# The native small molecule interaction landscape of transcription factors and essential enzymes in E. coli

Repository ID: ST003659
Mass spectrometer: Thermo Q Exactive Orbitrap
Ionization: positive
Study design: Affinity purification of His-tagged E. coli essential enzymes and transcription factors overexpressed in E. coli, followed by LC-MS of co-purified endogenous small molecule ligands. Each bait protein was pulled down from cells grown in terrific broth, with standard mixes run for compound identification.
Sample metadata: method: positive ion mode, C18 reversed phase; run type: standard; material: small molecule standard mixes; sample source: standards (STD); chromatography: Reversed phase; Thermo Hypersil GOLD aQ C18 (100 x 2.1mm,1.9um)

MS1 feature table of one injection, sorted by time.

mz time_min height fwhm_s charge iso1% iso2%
638.308 8.29 6.9e4 21 - - -
325.163 8.29 6.9e4 72 - - -
907.953 8.29 6.8e4 7 - - -
383.204 8.29 6.0e4 54 - - -
339.198 8.29 5.7e4 24 - - -
337.162 8.29 5.3e4 9 - - -
439.202 8.31 1.9e5 6 - - -
551.326 8.31 1.9e5 6 - - -
804.379 8.31 1.7e5 6 - - -
722.648 8.31 1.2e5 119 - - -
669.460 8.31 1.1e5 5 - - -
382.318 8.31 8.3e4 6 - - -
323.146 8.31 6.9e4 30 - - -
251.164 8.31 5.9e4 42 - - -
445.120 8.31 5.9e4 16 - - -
167.070 8.31 5.7e4 29 - - -
479.482 8.31 5.6e4 6 - - -
714.504 8.31 5.3e4 10 - - -
299.258 8.31 5.2e4 20 - - -
753.420 8.33 1.1e5 8 - - -
659.595 8.33 9.6e4 9 - - -
607.613 8.33 9.0e4 13 - - -
606.380 8.33 7.5e4 6 - - -
353.286 8.33 6.3e4 29 - - -
328.320 8.33 4.9e4 10 - - -
365.105 8.33 4.7e4 10 - - -
319.103 8.33 4.7e4 17 - - -
733.645 8.34 1.3e5 41 - - -
323.220 8.34 7.0e4 63 - - -
381.188 8.34 6.2e4 25 - - -
647.260 8.34 5.6e4 18 - - -
215.089 8.34 5.1e4 16 - - -
545.501 8.36 2.5e5 7 1 25 -
513.232 8.36 6.6e4 18 - - -
341.157 8.36 6.0e4 29 - - -
211.094 8.36 5.9e4 12 - - -
239.200 8.36 5.7e4 156 - - -
355.172 8.36 5.5e4 6 - - -
259.245 8.38 1.1e5 38 - - -
389.326 8.38 9.3e4 109 - - -
383.369 8.38 6.9e4 25 - - -
269.210 8.38 5.2e4 21 - - -
265.142 8.38 4.9e4 15 - - -
191.179 8.38 4.5e4 14 - - -
654.647 8.39 2.5e5 77 - - -
299.294 8.39 7.0e4 20 - - -
343.194 8.39 5.2e4 15 - - -
221.154 8.39 4.5e4 7 - - -
245.078 8.39 4.0e4 13 - - -
551.501 8.41 7.1e4 15 - - -
257.267 8.41 5.9e4 62 - - -
893.939 8.41 5.6e4 19 - - -
681.444 8.43 2.2e5 14 1 42 -
225.110 8.43 6.5e4 65 - - -
428.134 8.43 5.3e4 10 - - -
399.199 8.43 5.0e4 20 - - -
563.576 8.46 9.9e4 14 - - -
353.157 8.46 5.0e4 12 - - -
285.242 8.48 7.0e4 62 - - -
265.216 8.48 4.4e4 7 - - -
281.211 8.48 4.0e4 5 - - -
758.221 8.50 2.4e5 7 1 71 55
304.261 8.50 5.7e4 13 - - -
661.576 8.50 5.2e4 12 - - -
231.251 8.50 4.8e4 16 - - -
814.604 8.51 1.1e5 8 - - -
586.504 8.51 1.1e5 4 - - -
600.519 8.51 1.1e5 5 - - -
429.373 8.51 6.5e4 10 - - -
339.289 8.51 5.1e4 6 - - -
183.138 8.51 4.7e4 12 - - -
885.787 8.51 4.3e4 9 - - -
362.926 8.53 1.3e5 53 - - -
819.559 8.53 1.1e5 11 - - -
343.172 8.53 8.6e4 46 - - -
382.318 8.53 5.9e4 6 - - -
619.527 8.58 5.3e4 23 - - -
651.651 8.58 4.8e4 5 - - -
334.170 8.60 5.3e4 28 - - -
221.154 8.60 5.1e4 32 - - -
283.115 8.62 6.9e4 50 - - -
699.596 8.62 5.4e4 16 - - -
318.957 8.62 5.3e4 8 - - -
467.801 8.62 4.5e4 14 - - -
575.489 8.63 1.5e5 9 1 45 -
277.179 8.63 6.1e4 66 - - -
413.344 8.63 5.6e4 67 - - -
357.208 8.63 5.2e4 25 - - -
209.190 8.63 5.0e4 20 - - -
394.352 8.63 4.3e4 8 - - -
687.625 8.65 1.1e5 20 - - -
665.486 8.65 1.0e5 8 - - -
537.869 8.65 7.5e4 9 - - -
285.298 8.65 7.2e4 63 - - -
795.653 8.65 7.0e4 51 - - -
728.602 8.65 6.9e4 15 - - -
283.175 8.65 5.7e4 63 - - -
235.133 8.65 5.0e4 19 - - -
500.277 8.65 4.3e4 9 - - -
568.577 8.67 3.0e5 9 1 38 -
299.305 8.67 1.8e5 7 - - -
632.456 8.67 1.5e5 7 1 58 -
357.354 8.67 1.0e5 122 - - -
254.247 8.67 1.0e5 7 - - -
605.377 8.67 9.1e4 26 - - -
535.520 8.67 6.0e4 6 - - -
353.193 8.67 5.4e4 14 - - -
272.951 8.67 5.3e4 9 - - -
624.641 8.68 2.1e5 7 1 45 -
543.542 8.68 1.4e5 8 - - -
622.625 8.68 8.3e4 9 - - -
627.429 8.68 7.5e4 6 - - -
265.216 8.68 5.3e4 17 - - -
311.220 8.68 5.1e4 57 - - -
267.231 8.68 4.9e4 24 - - -
206.987 8.68 4.8e4 49 - - -
285.278 8.68 4.5e4 13 - - -
207.174 8.68 4.4e4 17 - - -
497.149 8.68 4.1e4 10 - - -
227.127 8.70 5.9e4 65 - - -
428.134 8.70 5.7e4 45 - - -
178.946 8.70 5.3e4 40 - - -
457.241 8.70 4.5e4 22 - - -
235.205 8.70 4.5e4 7 - - -
408.281 8.72 1.3e5 7 - - -
828.619 8.72 8.2e4 12 - - -
211.148 8.72 6.2e4 5 - - -
407.273 8.72 5.4e4 5 - - -
385.331 8.72 5.3e4 46 - - -
262.237 8.72 5.0e4 18 - - -
895.757 8.72 4.2e4 7 - - -
513.233 8.72 4.2e4 13 - - -
833.574 8.73 5.4e4 7 - - -
475.297 8.73 5.1e4 25 - - -
501.376 8.73 4.5e4 20 - - -
253.180 8.75 5.1e4 55 - - -
459.303 8.75 5.0e4 16 - - -
327.271 8.77 5.0e4 8 - - -
345.318 8.77 4.6e4 10 - - -
484.472 8.78 7.7e4 28 - - -
353.287 8.78 6.1e4 23 - - -
323.183 8.78 4.3e4 21 - - -
335.219 8.78 4.2e4 6 - - -
335.125 8.78 4.1e4 11 - - -
279.120 8.80 4.5e4 35 - - -
169.122 8.80 4.4e4 17 - - -
329.157 8.80 4.3e4 11 - - -
467.875 8.80 4.1e4 18 - - -
275.164 8.80 3.9e4 7 - - -
515.413 8.82 9.7e4 6 - - -
523.471 8.82 5.3e4 8 - - -
513.419 8.82 4.3e4 14 - - -
299.294 8.84 5.9e4 38 - - -
563.464 8.84 4.9e4 5 - - -
181.159 8.84 4.7e4 35 - - -
531.386 8.84 4.4e4 11 - - -
675.293 8.84 4.1e4 7 - - -
782.645 8.84 4.0e4 12 - - -
269.211 8.87 4.7e4 39 - - -
505.422 8.87 4.6e4 5 - - -
318.241 8.87 4.4e4 25 - - -
494.190 8.87 4.0e4 10 - - -
585.533 8.89 1.1e5 19 - - -
183.138 8.89 3.5e4 5 - - -
299.062 8.90 4.7e4 70 - - -
265.141 8.90 4.3e4 6 - - -
174.932 8.92 3.4e4 9 - - -
251.163 8.94 4.4e4 46 - - -
299.258 8.94 4.1e4 10 - - -
832.241 8.96 9.8e4 6 1 83 61
273.110 8.97 4.0e4 12 - - -
163.075 8.97 3.8e4 10 - - -
365.321 8.99 3.1e5 5 - - -
772.274 8.99 8.9e4 5 1 77 -
417.346 8.99 4.6e4 9 - - -
628.499 8.99 4.1e4 12 - - -
596.610 9.01 6.3e4 9 - - -
232.034 9.03 4.5e4 9 - - -
609.604 9.03 4.3e4 4 - - -
275.164 9.03 4.1e4 13 - - -
327.078 9.03 3.8e4 6 - - -
167.071 9.04 3.9e4 27 - - -
661.537 9.04 3.8e4 6 - - -
343.193 9.06 5.4e4 42 - - -
277.141 9.06 4.2e4 24 - - -
155.107 9.06 3.8e4 15 - - -
339.199 9.08 5.5e4 31 - - -
177.993 9.08 4.8e4 32 - - -
299.258 9.08 4.2e4 19 - - -
265.216 9.10 4.5e4 22 - - -
728.604 9.10 4.0e4 17 - - -
531.387 9.11 4.8e4 12 - - -
191.179 9.11 4.1e4 13 - - -
371.316 9.11 4.1e4 17 - - -
500.279 9.11 4.0e4 16 - - -
397.184 9.13 4.3e4 20 - - -
193.131 9.13 4.0e4 19 - - -
365.267 9.13 3.4e4 13 - - -
643.612 9.16 1.2e5 17 1 51 -
376.342 9.16 3.7e4 21 - - -
343.206 9.18 5.9e4 18 - - -
253.104 9.18 4.8e4 39 - - -
237.960 9.18 3.9e4 11 - - -
193.970 9.18 3.8e4 15 - - -
675.293 9.18 3.3e4 6 - - -
309.936 9.20 4.8e4 27 - - -
355.272 9.20 4.4e4 12 - - -
283.226 9.22 3.8e4 12 - - -
679.429 9.24 4.6e4 4 - - -
221.190 9.24 3.7e4 8 - - -
193.159 9.25 3.8e4 5 - - -
839.526 9.27 6.7e4 29 - - -
223.981 9.27 4.1e4 16 - - -
169.122 9.27 3.6e4 12 - - -
842.477 9.29 2.2e5 32 - - -
271.115 9.29 4.9e4 25 - - -
781.460 9.29 4.6e4 6 - - -
339.251 9.29 4.5e4 53 - - -
323.952 9.29 3.7e4 9 - - -
308.900 9.29 3.7e4 12 - - -
281.210 9.29 3.7e4 17 - - -
838.525 9.36 2.4e5 29 - - -
843.481 9.36 1.1e5 31 - - -
467.801 9.36 5.7e4 34 - - -
729.672 9.36 5.5e4 9 - - -
239.089 9.36 5.0e4 51 - - -
215.089 9.36 4.9e4 15 - - -
202.964 9.36 4.5e4 6 - - -
439.381 9.36 3.7e4 5 - - -
335.125 9.37 6.2e4 30 - - -
846.936 9.37 5.2e4 33 - - -
285.279 9.37 4.2e4 9 - - -
327.337 9.39 9.2e4 18 - - -
640.631 9.39 6.2e4 7 - - -
337.272 9.39 5.5e4 45 - - -
188.948 9.39 4.8e4 23 - - -
959.064 9.39 4.7e4 26 - - -
710.518 9.39 4.5e4 28 - - -
628.498 9.39 4.5e4 20 - - -
185.114 9.39 4.0e4 12 - - -
291.229 9.39 3.7e4 7 - - -
309.325 9.41 2.4e5 10 1 24 -
660.488 9.41 1.8e5 9 1 61 -
707.496 9.41 1.8e5 9 - - -
655.462 9.41 8.3e4 7 - - -
565.210 9.41 8.0e4 6 - - -
193.131 9.41 7.8e4 14 - - -
357.208 9.41 7.4e4 18 - - -
579.546 9.41 6.9e4 7 - - -
968.213 9.41 6.8e4 8 - - -
335.219 9.41 5.9e4 57 - - -
174.032 9.41 5.4e4 44 - - -
644.494 9.41 5.4e4 13 - - -
647.262 9.41 5.0e4 73 - - -
728.602 9.41 5.0e4 8 - - -
385.183 9.41 4.8e4 19 - - -
965.736 9.41 4.6e4 6 - - -
327.078 9.41 4.4e4 17 - - -
473.309 9.41 4.3e4 20 - - -
281.294 9.43 2.8e5 11 1 22 -
666.687 9.43 2.3e5 12 1 46 -
650.656 9.43 1.1e5 10 - - -
664.670 9.43 6.1e4 4 - - -
885.788 9.43 5.5e4 55 - - -
768.633 9.43 4.7e4 9 - - -
368.425 9.43 4.6e4 13 - - -
763.378 9.43 4.4e4 4 - - -
571.574 9.44 7.2e4 7 - - -
633.603 9.44 6.3e4 6 - - -
178.946 9.44 6.2e4 26 - - -
323.183 9.44 5.6e4 22 - - -
299.305 9.44 5.3e4 7 - - -
513.419 9.44 4.3e4 8 - - -
203.004 9.44 4.3e4 8 - - -
706.494 9.46 2.9e5 10 - - -
607.565 9.46 1.9e5 17 1 46 -
167.070 9.46 4.6e4 9 - - -
494.191 9.46 4.6e4 18 - - -
272.951 9.46 4.5e4 8 - - -
647.557 9.48 2.8e5 16 1 42 -
603.521 9.48 1.9e5 9 - - -
730.351 9.48 1.8e5 9 1 49 -
286.931 9.48 6.8e4 15 - - -
353.194 9.48 5.5e4 21 - - -
174.932 9.48 5.0e4 26 - - -
675.293 9.48 5.0e4 11 - - -
367.282 9.48 4.8e4 21 - - -
893.939 9.48 4.7e4 27 - - -
197.078 9.49 6.4e4 31 - - -
946.050 9.49 6.3e4 26 - - -
245.099 9.49 5.2e4 75 - - -
439.230 9.49 4.6e4 11 - - -
906.258 9.51 7.7e4 4 - - -
642.602 9.53 6.0e4 19 - - -
308.900 9.53 4.2e4 5 - - -
215.089 9.54 4.9e4 18 - - -
265.216 9.58 4.1e4 9 - - -
406.329 9.58 4.1e4 10 - - -
410.314 9.60 4.2e4 14 - - -
281.210 9.60 3.8e4 9 - - -
586.541 9.61 1.2e5 8 - - -
614.568 9.61 5.3e4 11 - - -
325.272 9.61 5.1e4 22 - - -
540.547 9.61 4.5e4 13 - - -
394.353 9.61 4.3e4 15 - - -
591.583 9.65 2.6e5 21 - - -
335.183 9.65 4.8e4 41 - - -
237.960 9.65 3.6e4 8 - - -
282.221 9.67 4.4e4 46 - - -
439.382 9.67 3.9e4 8 - - -
501.376 9.68 4.9e4 37 - - -
267.232 9.68 4.1e4 19 - - -
197.118 9.68 3.9e4 7 - - -
171.062 9.68 3.9e4 10 - - -
323.952 9.68 3.8e4 11 - - -
185.114 9.70 4.1e4 6 - - -
167.071 9.70 3.6e4 10 - - -
617.512 9.72 9.3e4 11 - - -
577.519 9.72 6.4e4 12 - - -
337.931 9.72 3.9e4 8 - - -
223.133 9.72 3.6e4 7 - - -
577.568 9.74 6.4e4 7 - - -
275.164 9.75 4.4e4 18 - - -
193.970 9.75 4.3e4 15 - - -
637.463 9.75 3.6e4 14 - - -
340.275 9.77 3.6e4 8 - - -
494.191 9.81 3.6e4 8 - - -
639.629 9.86 5.1e4 15 - - -
